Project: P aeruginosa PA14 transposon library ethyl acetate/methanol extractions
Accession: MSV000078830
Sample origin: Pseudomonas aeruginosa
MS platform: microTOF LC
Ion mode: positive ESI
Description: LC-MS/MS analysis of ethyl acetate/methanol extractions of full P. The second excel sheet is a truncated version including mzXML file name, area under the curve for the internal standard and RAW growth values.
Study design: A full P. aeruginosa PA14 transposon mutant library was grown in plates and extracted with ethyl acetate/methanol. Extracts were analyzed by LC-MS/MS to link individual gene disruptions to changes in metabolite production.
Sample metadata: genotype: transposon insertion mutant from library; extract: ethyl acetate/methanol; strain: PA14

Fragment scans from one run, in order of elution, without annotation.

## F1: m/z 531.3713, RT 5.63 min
<mz_array>513.659 511.321 438.211 415.249 367.285 341.125 286.191 284.188 256.958 200.111 199.171 197.150 185.163 182.170 181.159 179.138 175.061 171.138 163.152 162.152 161.129 156.146 155.147 154.137 153.127 137.134 135.119 119.084 115.083 111.125 111.078 107.087 97.068 95.085 93.072 87.078</mz_array>
<intensity_array>5.1 10.3 4.2 5.9 4.0 4.0 5.7 4.6 5.5 4.4 17.0 12.6 5.5 4.4 64.0 10.7 4.2 29.5 21.9 8.8 24.0 6.7 8.6 4.2 100.0 14.9 32.2 3.6 4.8 4.8 5.0 11.4 5.0 18.3 8.4 6.9</intensity_array>

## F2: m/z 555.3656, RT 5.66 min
<mz_array>553.336 535.320 485.256 410.300 409.291 409.153 408.288 407.271 391.176 385.210 384.187 383.196 381.155 359.212 358.202 357.184 352.137 315.139 312.294 297.174 297.097 287.183 273.144 245.032 239.159 237.154 229.154 222.098 213.128 212.134 211.131 187.054 181.108 171.053 169.046 120.976</mz_array>
<intensity_array>46.6 6.7 7.5 16.2 100.0 6.5 7.3 20.2 7.3 23.5 11.3 20.8 7.8 6.7 15.6 78.7 7.3 7.0 10.5 7.8 7.0 5.9 7.0 8.1 18.1 13.8 7.8 7.5 5.9 25.1 95.4 21.3 6.2 5.9 7.3 7.5</intensity_array>

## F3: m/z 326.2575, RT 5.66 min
<mz_array>324.222 301.120 281.134 263.104 255.091 245.112 231.088 223.089 212.097 198.078 195.093 189.077 186.086 185.085 184.078 180.055 175.061 174.092 173.078 172.075 168.098 160.153 159.066 158.994 100.022 86.093</mz_array>
<intensity_array>13.9 14.6 13.3 17.7 15.2 12.0 20.3 22.1 20.3 13.3 12.0 18.4 20.3 70.3 100.0 19.0 20.3 15.2 12.0 49.4 15.8 16.5 95.6 15.8 25.9 20.3</intensity_array>

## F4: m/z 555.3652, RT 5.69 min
<mz_array>553.340 536.351 523.776 520.354 507.307 439.253 437.223 425.213 411.302 411.204 410.290 409.291 386.223 385.219 376.194 358.191 357.186 340.230 339.115 327.115 296.186 286.179 274.135 270.188 260.165 240.157 239.163 211.129 198.168 187.059 186.083 185.074 183.069 169.047 165.948 154.129</mz_array>
<intensity_array>7.7 6.2 8.0 5.0 4.9 5.6 5.0 5.6 4.9 13.3 37.9 100.0 5.8 32.0 5.4 18.1 66.5 6.0 6.2 6.4 4.7 9.7 7.1 5.4 8.0 6.5 31.6 69.3 6.7 23.9 4.7 6.2 7.7 9.7 8.4 5.6</intensity_array>

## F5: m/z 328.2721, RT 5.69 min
<mz_array>326.243 315.864 296.207 273.123 259.077 255.121 245.102 240.266 232.087 231.093 214.128 209.090 206.051 202.099 195.066 189.042 187.093 186.088 185.080 184.079 175.061 173.089 172.073 170.062 168.081 162.022 160.069 159.069 146.032</mz_array>
<intensity_array>100.0 9.7 5.2 5.4 7.9 6.7 6.9 6.2 6.4 5.2 11.6 8.2 5.0 4.7 7.4 5.4 4.7 12.4 7.2 25.0 8.4 5.9 21.3 5.2 11.9 7.2 10.9 42.1 5.0</intensity_array>

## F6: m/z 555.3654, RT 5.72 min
<mz_array>553.339 535.322 465.256 443.269 423.223 411.202 410.293 409.291 386.223 385.219 380.298 372.126 358.201 357.191 352.018 341.125 335.124 313.094 305.122 287.194 249.030 240.163 239.160 229.135 214.079 212.143 211.129 189.071 187.056 174.051 170.062 169.044 134.094 129.057 98.980 87.078</mz_array>
<intensity_array>7.7 5.5 6.9 6.4 8.1 4.9 17.1 100.0 5.6 32.0 4.1 5.5 19.6 71.8 4.2 4.9 4.4 9.9 5.0 4.1 4.2 8.5 38.9 5.6 4.2 6.6 46.5 5.2 11.8 5.6 4.2 13.8 6.4 9.4 4.1 6.4</intensity_array>

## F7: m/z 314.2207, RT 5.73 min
<mz_array>312.183 296.340 273.207 227.008 209.137 203.088 191.063 189.069 188.069 186.063 175.069 161.050 146.061 104.052</mz_array>
<intensity_array>13.5 22.2 15.1 19.0 26.2 21.4 22.2 20.6 23.8 34.9 100.0 22.2 19.8 23.0</intensity_array>

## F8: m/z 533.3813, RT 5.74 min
<mz_array>531.372 396.172 341.184 260.176 258.155 254.308 243.170 217.186 201.176 200.181 199.168 183.165 182.164 181.158 172.139 171.140 164.150 163.150 162.136 161.131 154.134 153.128 143.108 136.121 135.118 113.103 111.082 109.099 107.083 98.069 97.097 95.081 94.071 93.072 83.087 79.047</mz_array>
<intensity_array>4.4 4.0 2.4 3.6 2.7 3.0 3.2 2.6 2.6 2.5 35.7 4.4 5.8 74.7 2.6 40.2 9.0 97.9 3.2 3.4 9.4 100.0 3.3 3.3 17.6 2.9 8.4 6.0 7.1 3.4 4.3 2.9 3.7 3.5 8.9 3.9</intensity_array>

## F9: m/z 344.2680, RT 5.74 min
<mz_array>342.244 189.090 188.066 175.061 173.080 172.082 162.047 159.066 147.113 112.122</mz_array>
<intensity_array>100.0 14.6 19.9 17.9 23.2 25.2 15.9 13.9 13.9 16.6</intensity_array>

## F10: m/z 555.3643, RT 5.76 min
<mz_array>553.339 495.477 461.284 451.318 443.278 424.234 413.227 411.200 410.297 409.292 386.229 385.217 369.279 358.189 357.190 313.084 305.128 303.182 300.079 286.202 274.178 239.169 227.133 225.149 221.036 213.129 212.126 211.131 198.088 187.058 186.057 183.001 169.047 159.067 98.980 93.072</mz_array>
<intensity_array>4.3 5.7 5.7 4.2 5.9 4.7 5.3 11.9 28.2 100.0 5.1 34.6 4.3 10.6 83.0 7.6 5.3 6.0 4.2 5.3 6.8 11.3 5.3 6.8 4.9 4.3 5.1 48.6 4.7 16.4 5.5 4.2 12.5 6.2 4.7 4.3</intensity_array>

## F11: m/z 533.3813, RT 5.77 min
<mz_array>531.359 475.354 471.498 334.285 240.287 200.167 199.170 189.147 182.173 181.158 172.143 171.139 164.156 164.085 163.824 163.149 157.125 154.133 153.128 143.109 139.125 135.117 121.103 111.112 109.106 107.087 101.058 99.081 98.075 97.061 85.103 83.093 71.055 69.070 67.057</mz_array>
<intensity_array>2.7 2.7 3.4 3.9 3.4 4.9 37.0 3.8 4.5 100.0 3.9 47.8 6.1 2.2 2.6 76.3 9.9 8.9 91.3 4.5 2.7 24.3 3.5 5.3 6.1 8.3 4.9 3.4 2.7 3.5 4.5 3.1 5.7 5.1 4.5</intensity_array>

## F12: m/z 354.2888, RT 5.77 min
<mz_array>352.261 307.191 298.193 285.200 255.092 251.228 243.151 238.128 228.133 226.126 212.107 186.091 185.076 176.126 173.079 172.074 161.083 160.081 159.070 107.065 95.087</mz_array>
<intensity_array>12.6 17.6 16.5 12.1 12.1 11.5 17.0 18.7 13.7 13.7 14.8 30.8 14.8 14.3 17.6 100.0 11.5 28.6 12.6 14.8 14.8</intensity_array>

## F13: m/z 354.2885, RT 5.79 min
<mz_array>352.267 268.247 255.265 242.158 186.089 173.083 172.077 160.081 159.069 145.049</mz_array>
<intensity_array>40.9 24.8 16.1 21.9 45.3 21.9 100.0 13.9 88.3 24.8</intensity_array>

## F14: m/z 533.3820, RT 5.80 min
<mz_array>489.931 200.173 199.170 189.148 183.160 182.162 181.158 172.142 171.141 164.155 163.148 154.130 153.128 149.130 143.105 139.122 137.134 135.118 129.125 125.096 121.101 115.077 111.082 107.086 101.066 98.100 97.087 95.089 93.070 92.986 85.033 84.087 83.088 81.072 73.078</mz_array>
<intensity_array>2.2 3.3 44.5 5.3 2.5 8.6 76.2 5.8 31.2 8.2 57.4 12.0 100.0 2.1 2.2 5.4 2.4 32.0 2.1 3.0 6.3 2.3 6.8 11.4 3.1 2.2 2.3 5.1 3.0 2.3 2.4 2.1 4.5 3.7 2.9</intensity_array>

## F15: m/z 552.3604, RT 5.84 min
<mz_array>550.630 507.353 453.216 443.271 439.227 410.342 409.291 400.282 386.239 385.224 365.237 358.187 357.188 305.117 296.319 283.256 281.167 273.135 268.175 263.126 245.113 239.161 221.169 211.137 199.175 187.103 172.148 169.051 163.153 154.130 153.136 140.117 129.057 85.033</mz_array>
<intensity_array>6.7 9.7 10.1 8.4 13.1 10.1 80.2 8.4 6.4 26.5 7.0 12.8 100.0 10.7 7.4 11.1 6.7 7.4 7.4 10.4 6.4 11.7 10.1 47.0 8.1 6.7 10.1 8.4 10.1 10.1 11.1 10.1 8.4 8.7</intensity_array>

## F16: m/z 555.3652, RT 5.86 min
<mz_array>553.351 542.365 442.425 441.246 438.052 411.298 410.300 409.294 397.303 396.357 386.234 385.220 378.276 358.188 357.192 314.101 310.171 309.217 300.282 286.184 272.187 271.189 255.184 240.169 239.158 211.135 188.063 187.059 186.049 170.022 165.170 160.073 155.073</mz_array>
<intensity_array>7.7 12.9 10.8 12.9 16.5 23.7 31.9 90.7 13.4 12.9 15.0 46.4 11.3 8.2 97.4 13.4 16.5 11.3 14.4 47.4 11.3 13.4 17.5 15.5 29.9 100.0 17.0 18.0 9.8 13.4 16.5 13.9 16.5</intensity_array>

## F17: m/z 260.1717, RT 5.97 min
<mz_array>258.144 188.073 187.050 186.057 175.062 163.062 159.066 147.067 146.062 118.064</mz_array>
<intensity_array>30.1 13.1 16.5 11.2 100.0 11.6 11.6 12.6 36.9 17.5</intensity_array>

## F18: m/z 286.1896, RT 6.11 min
<mz_array>283.201 260.166 215.097 202.092 201.082 200.074 198.089 192.061 189.087 188.077 187.050 186.057 183.070 176.067 175.063 174.955 174.058 162.066 159.075 147.063 146.060 132.043 130.066 104.046</mz_array>
<intensity_array>8.3 7.7 6.7 21.7 17.6 8.6 21.1 6.1 8.9 42.5 9.6 63.9 7.7 16.0 100.0 6.4 17.9 6.4 7.7 23.6 30.3 8.3 6.7 9.6</intensity_array>

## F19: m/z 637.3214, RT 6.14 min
<mz_array>637.312 603.366 583.263 582.253 581.241 527.211 526.177 525.176 469.115 464.204 413.041 393.087 355.912 339.162 337.022 333.970 319.238 307.023 295.110 283.276 240.049 239.046 221.036 211.133 189.161 169.075 161.131 151.019 147.113</mz_array>
<intensity_array>15.2 7.9 3.9 23.0 100.0 6.7 12.4 42.4 8.7 5.3 6.2 46.1 3.9 7.6 57.0 5.9 7.9 8.1 12.6 8.1 6.2 18.3 6.2 7.6 8.4 6.2 6.2 5.6 37.4</intensity_array>

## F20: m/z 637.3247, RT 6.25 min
<mz_array>635.359 583.264 582.252 581.245 540.036 526.170 525.186 470.117 469.114 414.055 395.082 394.089 393.085 392.848 356.048 354.306 351.194 338.018 337.026 309.721 295.101 260.999 260.166 257.070 243.081 240.048 239.048 227.037 181.031 163.014 161.131 147.118 141.069 119.091 91.060 83.087</mz_array>
<intensity_array>3.7 7.9 30.9 100.0 4.1 8.2 31.0 10.2 5.9 4.4 3.5 13.4 63.5 3.1 3.3 3.9 3.0 5.6 66.1 4.7 4.1 3.0 3.5 3.1 3.3 7.1 7.1 3.4 3.3 4.2 5.4 15.3 11.3 3.8 3.7 4.3</intensity_array>

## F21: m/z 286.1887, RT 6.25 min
<mz_array>281.263 273.218 271.104 270.182 214.088 210.087 207.876 202.089 201.077 200.071 196.070 189.074 188.070 186.056 184.071 176.066 175.064 174.059 172.072 159.147 159.074 147.070 146.062 130.065 110.066 106.065</mz_array>
<intensity_array>8.1 5.3 5.8 8.9 9.7 7.2 11.4 12.2 6.9 16.4 5.8 5.6 31.1 100.0 7.5 5.6 61.4 20.0 10.0 6.7 5.6 11.9 4.4 8.3 6.7 10.0</intensity_array>

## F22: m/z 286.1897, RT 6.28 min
<mz_array>273.201 272.207 268.175 258.181 212.154 210.088 202.084 201.087 200.070 199.085 195.085 189.080 188.073 187.060 186.059 184.077 177.075 176.063 175.064 174.060 171.112 160.074 159.069 158.056 146.059 133.056 120.039 118.067 84.083</mz_array>
<intensity_array>22.1 8.5 13.3 5.9 11.8 17.7 31.7 12.5 20.7 12.5 10.3 12.9 61.7 60.2 90.8 10.3 7.8 23.3 100.0 15.1 10.7 11.4 17.7 16.2 33.2 10.3 11.8 9.6 12.2</intensity_array>

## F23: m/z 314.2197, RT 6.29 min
<mz_array>312.367 312.216 296.341 296.209 200.067 196.075 192.061 188.072 186.064 183.070 175.063 174.051 167.035 146.064</mz_array>
<intensity_array>40.2 23.0 17.8 21.1 19.1 13.2 13.8 44.7 15.8 13.2 100.0 17.8 15.1 32.3</intensity_array>

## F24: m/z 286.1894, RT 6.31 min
<mz_array>284.286 284.168 274.295 273.219 272.200 228.230 211.097 202.094 201.078 199.148 199.058 189.076 188.070 187.060 186.057 183.062 176.067 175.065 174.051 173.094 172.081 162.055 160.074 158.061 147.068 146.054 106.072 91.054</mz_array>
<intensity_array>3.7 4.7 4.1 3.9 15.4 3.4 4.1 10.2 6.6 3.4 6.3 11.0 31.9 24.7 100.0 5.1 7.6 37.8 12.4 4.1 4.6 3.2 6.1 11.2 24.9 10.5 5.1 6.4</intensity_array>

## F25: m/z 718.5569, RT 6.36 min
<mz_array>631.350 579.535 578.514 577.518 502.339 495.349 422.333 408.214 407.210 339.280 315.118 313.265 309.306 308.298 286.175 283.298 282.273 267.111 265.244 247.263 239.229 177.168 105.043</mz_array>
<intensity_array>5.8 11.2 27.4 100.0 8.5 6.3 6.0 6.6 7.9 6.0 7.9 10.1 7.4 6.6 8.8 7.1 11.0 6.8 22.7 5.8 6.3 7.7 5.2</intensity_array>

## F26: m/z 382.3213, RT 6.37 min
<mz_array>295.200 284.254 283.271 173.085 172.080</mz_array>
<intensity_array>24.5 20.8 15.1 94.3 100.0</intensity_array>

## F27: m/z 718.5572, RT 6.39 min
<mz_array>628.231 580.525 579.508 578.694 578.520 577.518 575.532 571.880 498.305 480.314 411.220 407.403 393.033 368.410 361.252 357.192 313.265 308.292 301.144 283.287 282.282 266.260 265.256 255.163 240.252 239.238 221.235 155.049 111.119 109.103 95.087 83.087</mz_array>
<intensity_array>9.3 6.3 5.2 4.1 30.0 100.0 5.5 11.0 5.2 7.4 7.1 6.0 6.9 6.9 5.5 9.3 8.2 7.4 8.2 14.8 16.8 14.6 10.2 9.6 6.9 4.7 10.2 8.8 7.4 4.1 5.8 10.4</intensity_array>

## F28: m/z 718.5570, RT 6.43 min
<mz_array>580.539 579.503 578.520 577.836 577.518 563.526 526.348 521.358 497.280 451.452 436.291 414.276 379.167 375.046 313.275 311.259 308.326 301.210 282.283 266.257 265.253 253.993 239.242 151.168 149.126 109.106 97.105 95.090</mz_array>
<intensity_array>4.8 6.3 30.2 3.3 100.0 5.1 5.3 6.1 7.4 5.1 6.1 6.6 5.8 8.6 5.6 5.3 4.6 6.6 9.1 5.1 12.9 7.9 16.2 6.3 6.6 8.6 6.1 6.6</intensity_array>

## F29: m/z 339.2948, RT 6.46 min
<mz_array>229.212 222.012 203.115 186.057 72.985</mz_array>
<intensity_array>96.8 67.7 67.7 77.4 100.0</intensity_array>

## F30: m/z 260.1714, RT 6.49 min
<mz_array>233.897 202.099 188.069 175.064 159.082 148.072 147.066 146.063 133.055 130.065</mz_array>
<intensity_array>10.6 12.3 18.7 100.0 8.5 15.7 10.2 9.4 8.9 12.3</intensity_array>

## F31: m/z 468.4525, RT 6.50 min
<mz_array>466.348 376.305 370.363 369.362 368.353 331.331 329.257 328.321 312.294 311.294 296.010 286.190 172.113 102.098</mz_array>
<intensity_array>7.3 7.6 4.8 10.6 100.0 6.1 7.0 7.0 16.4 22.1 9.1 7.0 8.2 8.5</intensity_array>

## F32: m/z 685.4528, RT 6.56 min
<mz_array>597.320 553.312 551.320 547.450 505.413 497.300 398.343 378.335 355.987 341.218 325.359 235.116 165.021</mz_array>
<intensity_array>57.1 74.3 71.4 54.3 77.1 82.8 65.7 60.0 60.0 77.1 100.0 65.7 80.0</intensity_array>

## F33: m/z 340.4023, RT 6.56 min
<mz_array>338.351 240.246 212.208 174.050 111.085 95.081</mz_array>
<intensity_array>55.9 55.9 79.4 97.0 88.3 100.0</intensity_array>

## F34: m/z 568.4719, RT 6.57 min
<mz_array>566.425 527.268 525.396 443.321 394.358 369.355 368.350 354.329 346.229 312.299 311.289 288.199 286.181 284.155 271.166 264.283 260.175 188.061 186.056 128.102</mz_array>
<intensity_array>6.7 8.0 8.3 13.3 7.7 17.7 100.0 8.7 7.7 6.3 9.3 8.0 19.3 6.3 9.0 7.3 8.7 11.3 9.0 11.7</intensity_array>

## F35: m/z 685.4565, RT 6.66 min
<mz_array>683.462 682.556 681.699 681.158 609.400 608.374 554.333 552.309 506.819 496.264 441.311 440.183 385.148 384.152 371.167 354.306 251.035</mz_array>
<intensity_array>38.1 78.6 47.6 47.6 54.8 40.5 66.6 83.4 64.3 100.0 50.0 71.4 45.2 76.2 45.2 66.6 71.4</intensity_array>

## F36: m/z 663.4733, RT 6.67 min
<mz_array>661.494 660.309 648.618 609.424 607.392 596.340 570.827 569.351 552.333 551.329 500.668 496.269 495.265 492.147 440.214 439.203 384.182 383.136 327.074 307.112 283.254 251.042 193.166</mz_array>
<intensity_array>5.5 5.5 5.1 4.7 17.6 4.0 4.0 5.3 14.4 69.8 3.6 24.4 100.0 6.6 14.4 24.4 6.0 33.8 13.0 4.2 4.5 3.8 3.8</intensity_array>

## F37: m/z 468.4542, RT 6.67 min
<mz_array>468.450 465.454 435.320 412.383 369.349 368.349 331.842 328.311 312.307 311.295 298.186 276.155 172.120 158.970 102.092 99.113 97.105 84.083</mz_array>
<intensity_array>13.5 7.7 7.4 10.1 17.5 100.0 8.8 4.7 11.1 50.8 10.4 8.1 11.8 7.1 30.0 13.5 11.8 12.5</intensity_array>

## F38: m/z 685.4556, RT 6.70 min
<mz_array>665.234 609.389 608.410 596.498 592.504 554.335 553.377 552.330 551.303 497.262 496.270 495.252 440.207 385.174 354.295 286.213 241.216</mz_array>
<intensity_array>54.4 14.4 42.2 36.7 23.3 23.3 20.0 68.9 30.0 22.2 92.3 40.0 100.0 21.1 33.3 32.2 47.8</intensity_array>

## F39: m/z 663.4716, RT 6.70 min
<mz_array>615.942 609.413 608.394 607.399 553.342 552.670 552.333 551.329 497.264 496.456 496.271 495.263 473.105 441.219 440.211 439.667 439.203 429.277 428.129 423.434 423.158 395.108 384.139 383.141 366.077 363.172 328.091 327.083 308.119 307.124 251.046 125.063 111.085</mz_array>
<intensity_array>4.8 4.0 3.9 17.7 9.2 3.1 31.5 52.9 10.4 3.0 29.3 100.0 3.4 3.4 11.4 2.8 59.6 4.9 4.6 6.2 2.8 3.4 9.7 43.2 3.9 5.5 3.1 11.0 3.3 6.4 3.6 3.4 4.2</intensity_array>

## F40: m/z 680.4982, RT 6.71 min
<mz_array>664.461 663.452 638.331 637.322 629.797 610.410 609.410 608.399 607.392 552.331 551.327 525.326 497.261 496.272 495.265 440.204 439.202 385.137 384.143 383.145 348.286 327.076 276.155 260.156</mz_array>
<intensity_array>7.9 13.2 5.9 6.2 8.4 4.5 5.6 18.5 75.3 35.4 100.0 7.0 14.1 14.6 59.3 19.4 29.8 8.4 9.8 19.1 6.2 5.6 5.9 8.4</intensity_array>
